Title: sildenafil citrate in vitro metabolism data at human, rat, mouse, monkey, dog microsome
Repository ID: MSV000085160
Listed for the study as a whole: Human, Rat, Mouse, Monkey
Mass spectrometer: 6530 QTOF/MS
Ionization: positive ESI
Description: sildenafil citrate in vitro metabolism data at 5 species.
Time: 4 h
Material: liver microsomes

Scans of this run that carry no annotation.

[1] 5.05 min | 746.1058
108.0419  182 / 122.0632  118 / 124.0375  135 / 136.0624  502 / 150.0566  579 / 151.0561  177 / 178.0851  249 / 178.9531  72 / 204.0613  268 / 214.0700  122 / 221.0838  73 / 223.0705  182 / 250.0825  120 / 276.0689  146 / 302.0492  999 / 303.0482  322 / 304.0475  92 / 312.0542  125 / 320.0531  385 / 321.0567  124 / 330.0591  174 / 398.0583  177 / 400.0162  225 / 428.0356  144 / 576.0220  102 / 577.0757  74 / 594.0143  96 / 605.8044  132

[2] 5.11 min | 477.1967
136.0603  209 / 162.0706  262 / 211.0640  158 / 252.0954  160 / 253.1056  325 / 254.0735  309 / 279.0942  193 / 280.0909  383 / 280.8772  319 / 281.1097  523 / 282.0989  347 / 283.1130  824 / 285.1311  171 / 295.1178  221 / 297.1030  820 / 303.0566  263 / 309.1479  255 / 310.1462  999 / 311.1442  575 / 312.0474  288 / 316.9062  176 / 322.8759  175 / 327.1495  242 / 338.8091  278 / 356.8026  273 / 382.8339  369 / 400.7988  180 / 459.1933  475

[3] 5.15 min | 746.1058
108.0486  190 / 123.0514  80 / 136.0618  357 / 137.0675  90 / 150.0585  369 / 178.0869  57 / 204.0693  95 / 205.0751  115 / 216.0825  157 / 221.0835  55 / 258.0615  187 / 276.0695  106 / 284.0177  150 / 302.0467  999 / 303.0467  489 / 312.0541  278 / 320.0487  405 / 354.0318  57 / 382.0140  49 / 400.0105  140 / 400.4350  57 / 410.0284  51 / 412.0446  91 / 438.1132  60 / 453.7591  71 / 502.2413  46 / 508.0118  69 / 685.8663  72

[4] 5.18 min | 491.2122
100.1003  999 / 101.1061  99 / 162.0669  105 / 253.0866  88 / 254.0838  49 / 255.0917  172 / 269.1029  54 / 280.0938  61 / 281.1062  499 / 282.1112  182 / 283.1213  338 / 284.1264  80 / 295.1235  103 / 297.1031  322 / 298.1105  56 / 299.1151  74 / 309.1404  96 / 310.1445  660 / 311.1485  237 / 312.1505  52 / 324.1622  53 / 327.1487  78 / 374.0886  81 / 375.1126  171 / 376.1170  55 / 473.2014  760 / 474.2071  229 / 475.1994  107

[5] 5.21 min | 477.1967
109.0256  673 / 136.0523  430 / 146.0380  219 / 150.0569  200 / 194.8631  192 / 227.0689  219 / 255.0852  620 / 263.0916  342 / 281.1130  397 / 282.1139  197 / 282.8641  204 / 283.1142  343 / 284.1426  362 / 290.8163  425 / 297.1070  752 / 300.8848  484 / 309.1346  612 / 310.1381  626 / 343.8286  485 / 347.0874  513 / 349.0868  204 / 374.1107  435 / 375.1226  359 / 383.8160  217 / 384.8137  403 / 400.8363  400 / 446.8625  969 / 459.1745  999

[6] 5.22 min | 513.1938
117.0613  999 / 124.9671  853 / 130.1039  258 / 136.0580  953 / 144.1283  160 / 148.0695  206 / 152.1562  97 / 204.0659  463 / 212.9305  280 / 223.1386  112 / 274.8546  373 / 280.9091  359 / 282.8486  619 / 283.8477  560 / 287.9604  103 / 288.8360  159 / 339.3326  307 / 378.8055  233 / 380.8467  587 / 380.9001  94 / 390.8477  121 / 396.7565  297 / 404.8045  449 / 408.2823  117 / 424.3635  215 / 448.9659  143 / 454.8977  164 / 494.8109  373

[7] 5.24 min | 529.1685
125.0757  217 / 127.0401  143 / 138.0763  234 / 181.1314  179 / 186.9006  112 / 191.0206  117 / 192.9681  64 / 289.1191  60 / 292.8561  38 / 293.6959  40 / 304.8303  136 / 311.9872  54 / 318.7283  45 / 318.8239  77 / 336.8847  188 / 352.8247  100 / 354.8315  75 / 361.8136  73 / 376.7693  50 / 409.8110  134 / 423.1229  102 / 423.7920  127 / 427.7412  64 / 473.2225  85 / 484.6609  65 / 502.1534  999 / 502.2667  61 / 502.4213  73

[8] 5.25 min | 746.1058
108.0458  205 / 110.0542  175 / 124.0369  121 / 131.0799  82 / 136.0648  281 / 150.0562  546 / 151.0530  272 / 162.0379  428 / 204.0676  339 / 205.0646  84 / 223.0922  111 / 285.1099  98 / 298.7771  92 / 302.0443  999 / 302.9893  170 / 303.0454  261 / 305.2272  110 / 320.0585  303 / 329.8360  94 / 330.0579  146 / 400.0242  204 / 416.0847  83 / 496.0372  93 / 508.0048  106 / 569.0906  157 / 576.0192  101 / 594.0290  125 / 619.8861  94

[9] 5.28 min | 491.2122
100.0999  999 / 101.1056  114 / 162.0669  147 / 163.0699  75 / 253.0925  111 / 254.0752  91 / 255.0841  170 / 263.0977  68 / 280.0953  101 / 281.1042  589 / 282.1106  358 / 283.1172  328 / 284.1299  118 / 295.1239  90 / 297.1044  291 / 309.1400  172 / 310.1459  829 / 311.1531  228 / 312.1566  145 / 327.1490  137 / 341.1758  70 / 349.1047  79 / 375.1183  267 / 415.7675  57 / 473.1985  798 / 474.2080  249 / 475.2027  75 / 476.1909  70

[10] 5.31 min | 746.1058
107.0377  80 / 109.0438  163 / 136.0654  377 / 150.0538  407 / 151.0575  91 / 177.0021  103 / 178.0889  253 / 189.0818  70 / 204.0754  74 / 205.0750  67 / 222.0851  74 / 256.0938  133 / 284.0423  189 / 301.0681  91 / 302.0491  999 / 303.0425  235 / 304.0344  80 / 312.0523  88 / 320.0623  386 / 321.0622  192 / 330.0533  109 / 400.0253  109 / 401.0347  77 / 505.9011  200 / 507.9975  113 / 576.0291  89 / 581.7316  105 / 594.0214  143

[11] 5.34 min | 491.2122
100.0990  999 / 118.0749  87 / 135.0763  94 / 137.0505  118 / 162.0621  131 / 211.0651  109 / 225.0781  133 / 238.8718  79 / 253.0708  147 / 279.0794  78 / 281.1091  538 / 282.1112  228 / 283.1161  312 / 284.1205  231 / 295.1187  249 / 297.1093  136 / 299.1187  140 / 310.1396  603 / 311.1567  376 / 316.1114  118 / 349.0847  79 / 353.1505  151 / 374.0763  113 / 375.1169  235 / 381.2006  105 / 473.2043  611 / 474.2058  184 / 475.1797  114

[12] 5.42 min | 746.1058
108.0461  85 / 126.0544  43 / 136.0648  289 / 150.0556  186 / 196.0880  70 / 258.0687  131 / 276.0603  32 / 302.0460  999 / 303.0369  77 / 303.1704  55 / 397.9940  35 / 400.0242  165 / 477.9657  75 / 489.9777  53 / 508.0150  62 / 594.0434  76 / 595.0189  35 / 596.0021  74 / 596.5690  35 / 604.0426  44 / 605.2824  55 / 631.0916  37

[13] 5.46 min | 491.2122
100.1032  931 / 108.0417  216 / 120.0462  332 / 162.0627  342 / 166.0616  430 / 276.9964  201 / 281.1118  220 / 282.1102  165 / 283.1088  221 / 290.9879  255 / 310.1417  870 / 311.1406  357 / 327.1430  240 / 345.2953  173 / 346.8548  357 / 352.8188  208 / 354.8077  209 / 358.8342  189 / 362.8286  972 / 375.1145  699 / 414.7658  185 / 416.7523  242 / 440.8565  358 / 452.8501  245 / 473.2087  999 / 474.1945  178 / 474.3015  176 / 484.7952  381

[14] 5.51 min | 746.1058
108.0431  115 / 109.0471  64 / 136.0621  999 / 137.0645  76 / 149.0303  82 / 150.0545  178 / 162.0403  103 / 176.9954  133 / 178.0882  297 / 204.0693  64 / 224.0077  71 / 257.9608  137 / 276.0570  97 / 302.0433  922 / 303.0490  475 / 304.0482  136 / 320.0482  158 / 321.0577  80 / 330.0526  100 / 400.0195  220 / 401.0294  164 / 434.8511  70 / 470.0408  91 / 496.0715  64 / 574.7133  77 / 594.0243  124 / 596.1127  64 / 615.0856  81

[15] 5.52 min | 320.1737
102.9464  101 / 112.9245  77 / 120.9519  172 / 122.9482  598 / 125.0623  128 / 132.9174  101 / 136.9272  132 / 138.8960  151 / 140.9628  276 / 144.9446  503 / 146.9661  193 / 148.9156  80 / 159.8936  45 / 159.9472  52 / 171.0475  134 / 172.9849  139 / 177.0653  120 / 182.9380  292 / 184.9013  377 / 185.9289  64 / 200.9352  105 / 202.9105  999 / 203.0803  46 / 230.0240  61 / 232.0408  72 / 242.0989  126 / 304.8444  96 / 310.8473  153

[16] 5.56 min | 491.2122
100.1016  999 / 101.1043  201 / 110.0697  95 / 136.0602  192 / 167.0750  183 / 228.1002  83 / 230.9702  390 / 232.0842  112 / 250.0954  189 / 270.8175  154 / 281.1059  352 / 282.1169  145 / 298.0986  107 / 310.1564  87 / 313.0494  256 / 329.0668  118 / 331.0934  151 / 345.9004  89 / 352.8078  86 / 356.8906  277 / 363.0351  118 / 373.0887  82 / 376.7826  101 / 414.7159  85 / 414.7899  92 / 416.7746  128 / 420.9676  93 / 473.1939  458

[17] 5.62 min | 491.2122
100.0987  999 / 127.0406  153 / 136.0615  219 / 203.0905  128 / 216.9031  126 / 221.0337  122 / 225.1103  111 / 252.0833  182 / 265.0709  92 / 269.0727  98 / 281.1002  220 / 282.1150  319 / 282.8695  165 / 297.0901  542 / 298.1067  196 / 309.1433  283 / 309.3634  109 / 310.1443  280 / 311.1516  157 / 327.1461  102 / 330.0821  98 / 334.7967  159 / 344.8266  105 / 350.8326  101 / 355.9796  110 / 372.8348  153 / 410.2154  125 / 473.2055  606

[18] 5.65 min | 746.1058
136.0620  123 / 137.0702  57 / 150.0598  60 / 151.0557  37 / 176.9901  65 / 178.0853  103 / 302.0456  999 / 303.0570  171 / 304.0543  120 / 320.0522  420 / 321.0596  49 / 384.8624  35 / 400.0161  37 / 434.0603  103 / 434.1197  36 / 437.0893  77 / 442.0303  72 / 478.0270  42 / 514.0444  74 / 525.0677  41 / 535.0852  162 / 576.0210  75 / 730.1000  50

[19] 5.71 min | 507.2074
136.0597  999 / 154.9952  259 / 167.0782  135 / 173.0673  184 / 174.8734  352 / 186.9487  242 / 189.0361  145 / 255.0759  149 / 258.8107  139 / 268.0945  249 / 281.0252  148 / 282.1118  140 / 283.1129  285 / 299.1202  631 / 326.1407  379 / 327.1393  289 / 328.1506  469 / 329.0850  196 / 342.8529  241 / 344.8336  134 / 348.8516  315 / 358.9909  230 / 391.0895  209 / 398.8396  160 / 408.8326  276 / 418.8661  169 / 420.1414  726 / 453.8185  155

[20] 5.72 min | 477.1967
136.9310  276 / 160.0469  192 / 162.0566  151 / 199.0809  134 / 206.8793  169 / 241.9041  275 / 250.8770  289 / 253.1113  273 / 265.0992  144 / 266.0710  186 / 278.1757  355 / 278.8047  294 / 280.0934  244 / 280.8920  349 / 281.1043  999 / 282.8703  406 / 292.1116  373 / 297.0956  260 / 298.0949  270 / 309.1465  591 / 310.1423  712 / 311.1355  183 / 319.8313  153 / 334.7600  243 / 346.7786  221 / 354.9435  227 / 357.1126  307 / 459.1826  165

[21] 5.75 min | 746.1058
108.9775  78 / 136.0629  123 / 150.0502  365 / 176.1210  90 / 176.9968  84 / 178.0820  180 / 242.7856  75 / 250.0985  113 / 260.0263  182 / 284.0244  69 / 302.0434  999 / 302.1836  65 / 302.3076  76 / 303.0555  96 / 312.0482  79 / 320.0570  323 / 321.2346  158 / 401.0069  122 / 411.0418  133 / 428.0308  95 / 437.0794  68 / 479.0410  106 / 489.7758  137 / 497.1179  73 / 505.6783  213 / 507.9956  163 / 514.0376  59 / 598.7616  145

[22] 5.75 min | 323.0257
113.0111  115 / 118.0360  142 / 119.0364  58 / 143.8879  117 / 152.1118  41 / 152.9134  120 / 157.0742  37 / 158.0930  144 / 158.9014  190 / 159.0264  75 / 160.9594  107 / 161.9032  41 / 162.0731  114 / 163.9206  142 / 164.9394  55 / 170.8663  31 / 184.8972  80 / 186.9131  48 / 202.9109  999 / 203.0216  62 / 204.0230  40 / 204.9241  59 / 216.8786  35 / 217.0509  56 / 220.9240  255 / 229.0448  52 / 238.0040  42

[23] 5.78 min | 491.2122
100.1005  999 / 101.0983  65 / 115.0910  50 / 153.1420  65 / 238.0852  60 / 252.1056  57 / 253.0950  81 / 255.1168  134 / 266.0883  64 / 268.0835  46 / 281.1066  573 / 282.1089  55 / 283.1217  285 / 295.1231  46 / 297.0988  55 / 297.1430  64 / 309.1368  285 / 309.1874  100 / 310.1426  166 / 311.1469  76 / 327.1518  49 / 374.1043  56 / 375.1114  103 / 377.1190  90 / 378.1266  73 / 418.1623  51 / 473.1998  189 / 474.2081  73

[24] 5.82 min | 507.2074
101.0996  207 / 136.0607  999 / 169.0857  215 / 227.0848  328 / 236.0983  404 / 242.8870  336 / 281.1012  441 / 283.1294  290 / 286.8675  315 / 295.1168  160 / 301.0500  174 / 302.0382  178 / 310.1435  982 / 311.1220  469 / 326.8638  194 / 327.1460  546 / 328.1553  576 / 329.1436  587 / 330.1552  172 / 334.8164  288 / 357.1034  252 / 363.0760  134 / 375.1112  264 / 402.1345  279 / 418.8435  198 / 420.1346  660 / 421.1451  174 / 459.2100  203

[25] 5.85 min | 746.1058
108.0445  303 / 136.0596  267 / 148.0863  34 / 150.0542  265 / 151.0528  122 / 175.9985  68 / 176.9994  49 / 204.0703  101 / 223.0845  82 / 301.0562  34 / 302.0430  999 / 302.9461  35 / 303.0503  181 / 312.0548  99 / 320.0610  490 / 331.0649  58 / 396.7820  32 / 400.0339  88 / 428.0323  35 / 457.0889  62 / 496.0531  43 / 514.0693  70 / 532.7390  66 / 594.0131  57 / 729.0510  95

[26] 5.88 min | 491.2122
100.1012  999 / 101.1085  70 / 102.1133  53 / 136.0536  101 / 154.0764  87 / 154.9756  98 / 200.9229  67 / 253.0918  99 / 267.0726  63 / 280.0985  124 / 281.1058  632 / 282.1010  167 / 283.1228  92 / 296.1110  87 / 297.1017  175 / 297.1805  78 / 309.1404  175 / 310.1436  180 / 311.1454  103 / 312.1585  112 / 326.1338  54 / 328.1462  84 / 331.0792  71 / 338.1621  53 / 356.8708  68 / 414.7734  66 / 415.8519  76 / 473.1956  312

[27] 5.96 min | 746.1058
108.0446  213 / 136.0630  381 / 150.0569  516 / 178.0910  205 / 179.0839  193 / 196.0925  38 / 204.0722  182 / 276.0489  47 / 277.6939  54 / 302.0413  999 / 302.3341  40 / 303.0375  107 / 303.1324  74 / 303.1691  63 / 303.3169  47 / 318.0470  36 / 319.0787  67 / 320.0553  311 / 321.0580  61 / 330.0641  119 / 400.0253  176 / 410.0258  53 / 454.0178  114 / 456.7748  36 / 489.9825  62 / 606.1761  33 / 618.8468  32 / 732.4416  38

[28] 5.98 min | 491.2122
100.1020  999 / 123.0543  152 / 124.9867  92 / 172.9477  87 / 200.9276  224 / 210.9063  118 / 242.9346  208 / 252.0769  122 / 253.0737  174 / 253.1253  152 / 256.9203  125 / 281.1057  293 / 282.1099  374 / 297.0947  87 / 297.2419  114 / 298.0929  225 / 299.1193  157 / 302.0461  115 / 309.1430  229 / 310.1449  95 / 311.1548  225 / 312.1677  100 / 316.3389  105 / 336.8551  88 / 353.1833  198 / 473.1962  608 / 474.1862  200 / 475.1873  164

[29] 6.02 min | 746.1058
134.0592  146 / 135.9579  135 / 136.0598  329 / 150.0564  618 / 178.0825  67 / 196.0926  81 / 204.0658  245 / 258.0557  71 / 276.0553  191 / 281.1235  81 / 284.0267  154 / 295.0689  96 / 302.0457  999 / 303.0495  546 / 312.0435  298 / 320.0529  634 / 321.0603  75 / 352.8102  81 / 400.0260  146 / 405.4493  75 / 410.0261  159 / 452.0376  274 / 496.0569  207 / 509.7706  206 / 514.0590  106 / 584.7498  111 / 624.8168  184 / 729.0660  68

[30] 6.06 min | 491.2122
111.0853  542 / 136.0616  743 / 137.0681  352 / 150.0609  215 / 189.0905  823 / 190.9377  195 / 211.0391  216 / 238.1033  264 / 252.1080  374 / 266.0830  269 / 271.8717  214 / 281.1066  224 / 282.1117  726 / 291.1238  270 / 309.1331  331 / 310.1377  999 / 311.1425  295 / 311.1916  736 / 312.1516  715 / 313.8421  320 / 327.8470  736 / 333.0628  400 / 338.8163  360 / 351.8522  235 / 391.0930  316 / 398.7983  496 / 417.2103  203 / 473.2184  268

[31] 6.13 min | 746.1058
102.0526  200 / 108.0418  117 / 120.0417  67 / 130.0463  84 / 137.0710  109 / 150.0586  292 / 176.0663  68 / 196.0932  75 / 204.0639  128 / 205.0757  63 / 222.0718  116 / 240.0899  89 / 250.0975  54 / 276.0531  74 / 283.0153  61 / 302.0465  999 / 303.0505  134 / 312.0570  232 / 320.0590  150 / 321.0532  156 / 330.0566  64 / 400.0220  83 / 428.0177  158 / 481.7874  112 / 549.3458  55 / 594.0299  195 / 626.7264  83 / 651.1097  71

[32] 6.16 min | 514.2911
100.0502  823 / 125.0697  367 / 136.8213  115 / 168.1392  274 / 173.0675  449 / 197.1444  369 / 201.0967  549 / 204.0646  529 / 231.8552  231 / 246.1150  143 / 292.8581  283 / 319.0580  476 / 328.7632  186 / 329.8282  181 / 337.7494  150 / 369.8239  471 / 376.0436  115 / 396.8237  140 / 421.7826  236 / 422.8047  246 / 423.7376  292 / 425.1640  160 / 425.9058  105 / 426.8419  110 / 436.8262  265 / 448.8483  319 / 450.8206  999 / 491.4524  133

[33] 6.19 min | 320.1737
102.9419  341 / 109.0994  287 / 119.0241  124 / 120.9587  180 / 122.9458  122 / 132.0626  84 / 132.9683  174 / 136.9282  240 / 139.0342  128 / 144.9236  105 / 144.9866  64 / 152.9760  213 / 153.9591  70 / 159.8997  232 / 162.9026  106 / 177.0576  337 / 182.9092  291 / 183.9112  284 / 184.8994  512 / 186.8745  76 / 198.9220  154 / 200.9221  119 / 202.0578  73 / 202.9052  999 / 203.0324  77 / 204.8920  159 / 210.8823  429 / 220.9143  404

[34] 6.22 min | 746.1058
108.0408  36 / 119.0337  73 / 136.0609  391 / 150.0620  146 / 151.0547  53 / 152.9886  72 / 162.0345  63 / 178.2117  36 / 178.8378  38 / 258.0710  30 / 276.0543  108 / 286.0277  38 / 302.0475  999 / 302.6909  39 / 312.0465  62 / 320.0498  341 / 401.0362  34 / 430.0576  61 / 490.0084  114 / 498.2004  32 / 508.0397  37 / 514.0507  50 / 560.0066  58 / 575.9996  51 / 607.6766  58 / 657.6954  50 / 712.0633  83

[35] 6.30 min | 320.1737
100.0446  210 / 108.9569  158 / 121.9560  76 / 122.9347  66 / 125.0636  164 / 127.0280  53 / 136.0649  128 / 142.9516  165 / 152.9252  37 / 159.0819  82 / 168.9047  163 / 168.9633  86 / 171.9427  53 / 173.8974  76 / 177.0486  39 / 178.9071  42 / 182.9106  535 / 183.9025  141 / 184.9084  46 / 186.9084  154 / 198.9222  387 / 200.9167  124 / 201.9397  46 / 202.9113  999 / 212.8530  110 / 220.9171  77 / 226.8877  61 / 259.0646  85

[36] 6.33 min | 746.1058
108.0472  116 / 110.0695  63 / 136.0650  58 / 137.0654  54 / 150.0557  292 / 196.1004  90 / 232.0889  92 / 258.0471  186 / 264.1264  105 / 276.0648  155 / 302.0462  999 / 303.0504  62 / 312.0395  74 / 318.0329  70 / 320.0485  163 / 320.1057  79 / 362.9219  139 / 388.1563  83 / 388.6967  85 / 398.0675  95 / 400.0857  83 / 489.9920  156 / 496.0549  59 / 553.2621  42 / 594.0364  64 / 643.3167  61 / 674.9136  54 / 730.0458  58

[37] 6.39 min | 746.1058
136.0638  158 / 150.0510  250 / 178.0899  42 / 203.0828  115 / 204.0730  101 / 232.0802  49 / 258.0448  89 / 302.0449  999 / 312.0455  32 / 320.0541  525 / 374.0387  102 / 455.3165  81 / 478.0188  48 / 489.9942  33 / 530.8286  108 / 561.2763  73 / 594.0395  62

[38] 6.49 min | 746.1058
109.0264  56 / 109.0430  46 / 124.0347  93 / 136.0586  184 / 150.0575  810 / 177.0713  87 / 204.0694  66 / 302.0379  999 / 302.2452  40 / 303.0446  150 / 312.0457  58 / 320.0505  376 / 321.1212  122 / 322.0477  55 / 394.6772  43 / 401.0277  123 / 416.9588  52 / 418.8010  50 / 479.0027  42 / 489.9921  172 / 496.0242  73 / 499.0467  73 / 513.7219  50 / 514.0422  61 / 557.9894  46 / 577.0054  57 / 586.0247  90 / 604.0334  98

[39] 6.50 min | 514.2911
100.0418  241 / 101.0497  711 / 113.0695  374 / 136.0550  390 / 162.0741  395 / 166.0666  576 / 175.1103  524 / 176.9131  533 / 185.8898  143 / 208.8732  537 / 235.0641  169 / 239.2482  187 / 242.0895  122 / 290.2680  122 / 307.8562  285 / 333.0629  216 / 333.8305  112 / 334.7949  275 / 348.8054  253 / 352.8179  208 / 354.8232  999 / 354.9005  873 / 358.9329  432 / 365.8057  197 / 369.7971  361 / 394.7552  253 / 407.9434  121 / 417.7533  251

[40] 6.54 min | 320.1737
104.9382  247 / 117.0142  239 / 120.9541  58 / 122.9465  209 / 122.9701  98 / 125.0650  93 / 131.0226  321 / 132.0839  131 / 132.9687  134 / 136.9306  259 / 142.8969  138 / 142.9574  196 / 154.1758  158 / 154.9001  100 / 154.9783  50 / 162.0394  89 / 177.0520  218 / 182.9036  252 / 183.9131  127 / 184.9099  82 / 200.9218  144 / 201.0966  443 / 202.9092  999 / 207.8895  58 / 214.8651  209 / 220.9184  72 / 222.8571  104 / 244.8813  209

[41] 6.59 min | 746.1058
136.0664  194 / 138.0532  207 / 150.0536  181 / 178.0924  210 / 204.0600  133 / 209.1234  46 / 223.0350  70 / 258.0433  49 / 258.8795  67 / 276.0642  111 / 285.0268  190 / 302.0449  999 / 303.0532  286 / 312.0518  91 / 320.0591  228 / 364.3110  36 / 364.4345  38 / 410.0160  57 / 419.0947  57 / 533.6830  48 / 549.5474  48 / 557.9883  96 / 563.3143  78 / 595.0344  48 / 604.0242  76 / 619.7052  62 / 656.8197  39 / 715.8837  45

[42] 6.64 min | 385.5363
108.0459  277 / 120.8856  207 / 131.0808  543 / 136.0615  823 / 137.0602  358 / 143.9219  420 / 150.0501  191 / 155.0674  337 / 161.9606  128 / 167.0835  180 / 174.9680  82 / 176.9052  187 / 180.8668  174 / 200.9225  262 / 203.8326  174 / 214.9277  210 / 220.9175  257 / 242.8882  425 / 258.8696  999 / 262.8693  300 / 270.3189  438 / 280.8955  133 / 282.0264  79 / 282.8827  481 / 284.8989  96 / 304.8730  270 / 306.8792  124 / 342.8337  79

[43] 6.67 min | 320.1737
118.0458  306 / 120.9610  103 / 122.9499  337 / 130.9577  114 / 133.0667  175 / 136.9106  515 / 140.9571  283 / 159.8972  196 / 161.0617  185 / 177.9713  197 / 178.9957  217 / 182.9108  279 / 184.0669  55 / 184.9019  56 / 186.9109  302 / 195.0291  77 / 198.9303  65 / 200.9216  719 / 202.9131  999 / 204.8657  270 / 220.9089  290 / 222.8602  72 / 243.8827  224 / 245.8646  48 / 246.8291  285 / 252.8757  111 / 254.1473  97 / 256.9015  238

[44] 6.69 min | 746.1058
108.0390  303 / 136.0608  359 / 150.0542  334 / 151.0542  309 / 160.0751  115 / 169.0903  474 / 176.9941  96 / 178.0847  147 / 204.0509  84 / 237.1284  106 / 256.9625  177 / 276.0676  260 / 278.0562  103 / 302.0433  999 / 303.0331  143 / 320.0464  380 / 322.0757  92 / 372.0741  122 / 398.0027  178 / 400.0122  202 / 428.0367  126 / 515.0372  130 / 550.9438  130 / 558.0037  175 / 586.9896  119 / 641.7462  78 / 652.7338  201 / 727.6295  103

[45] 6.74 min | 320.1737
120.9575  423 / 122.9436  294 / 130.9608  198 / 132.9783  98 / 136.0656  144 / 138.9310  77 / 151.1612  80 / 156.9744  119 / 157.0505  234 / 159.0512  67 / 162.9008  249 / 177.0521  155 / 178.0208  176 / 181.0775  116 / 182.9084  176 / 184.9067  999 / 186.9168  228 / 197.1861  124 / 200.9159  482 / 203.8993  377 / 204.0545  167 / 217.0505  408 / 220.9174  190 / 225.8843  103 / 231.0284  134 / 232.9425  160 / 244.8937  170 / 258.1409  78

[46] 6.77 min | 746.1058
108.0416  150 / 136.0617  151 / 137.0663  246 / 138.9120  71 / 150.0553  213 / 151.0582  404 / 196.1024  108 / 203.0914  95 / 276.0601  138 / 296.0031  63 / 302.0422  999 / 305.0644  130 / 312.0490  119 / 313.0399  214 / 320.0532  649 / 321.0651  115 / 330.1021  74 / 392.0028  72 / 400.0223  165 / 401.0468  255 / 410.4294  174 / 428.0483  73 / 533.9819  310 / 558.0250  134 / 594.0158  150 / 614.0770  240 / 629.9721  218 / 730.0688  177

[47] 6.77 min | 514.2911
100.0463  999 / 117.0569  439 / 120.0038  103 / 120.0407  102 / 178.9418  67 / 216.0287  233 / 224.9819  102 / 238.9120  141 / 300.8819  171 / 306.8585  91 / 308.1356  284 / 308.2018  72 / 312.0652  289 / 316.8207  306 / 326.7079  102 / 340.8476  128 / 344.7314  350 / 350.7715  751 / 352.8136  202 / 352.9080  290 / 371.1991  64 / 391.4253  76 / 394.2458  79 / 397.7891  71 / 397.8253  66 / 400.1099  119 / 405.6833  79 / 409.9470  110

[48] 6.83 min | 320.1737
100.0521  318 / 100.9317  88 / 120.0204  110 / 120.9548  995 / 123.9478  397 / 131.0814  262 / 134.9153  206 / 144.9158  243 / 145.0288  129 / 146.0490  108 / 146.9377  295 / 153.9268  134 / 156.8706  161 / 156.9580  229 / 158.9510  184 / 160.9648  228 / 177.0472  147 / 180.8991  87 / 184.8993  124 / 200.9691  122 / 201.9267  234 / 202.9148  999 / 208.0587  131 / 220.9210  263 / 226.8820  167 / 243.8861  221 / 246.0420  172 / 256.8170  113

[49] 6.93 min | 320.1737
116.0640  226 / 118.0383  69 / 118.9173  122 / 119.0299  124 / 122.9674  264 / 135.0865  138 / 136.9306  275 / 139.0359  154 / 139.9683  144 / 142.9556  74 / 151.0401  142 / 152.9136  82 / 158.9151  68 / 161.0533  229 / 168.9089  235 / 173.0319  214 / 183.0144  130 / 184.9164  276 / 186.9177  317 / 199.9754  150 / 200.9159  215 / 202.9076  999 / 220.9211  341 / 223.8708  203 / 224.8819  101 / 233.0334  77 / 256.8230  82 / 274.8564  81

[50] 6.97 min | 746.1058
136.0632  348 / 136.1563  102 / 138.0629  78 / 150.0536  183 / 178.0904  226 / 220.9645  49 / 222.0743  85 / 238.7890  37 / 302.0479  999 / 303.0574  136 / 312.0480  105 / 320.0535  284 / 336.0398  147 / 338.0132  81 / 372.0770  87 / 400.0299  295 / 428.0289  82 / 435.7985  45 / 478.4997  60 / 512.6918  49 / 519.3215  123 / 531.7263  115 / 550.7945  67 / 568.7139  46 / 576.0198  98 / 604.6951  98 / 628.7415  131 / 711.0466  44

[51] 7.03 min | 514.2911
100.0493  999 / 101.0557  573 / 105.0432  324 / 115.1555  216 / 117.0586  598 / 155.0734  229 / 180.0657  477 / 182.9584  368 / 281.2719  143 / 300.8818  179 / 315.8544  153 / 330.8895  184 / 334.0181  289 / 335.8939  125 / 336.8612  185 / 338.8236  262 / 342.7908  935 / 352.8580  308 / 357.7242  131 / 396.7794  265 / 398.0733  140 / 399.8341  119 / 404.7899  146 / 454.1629  113 / 457.1407  134 / 468.9656  131 / 473.0823  193 / 478.1331  151
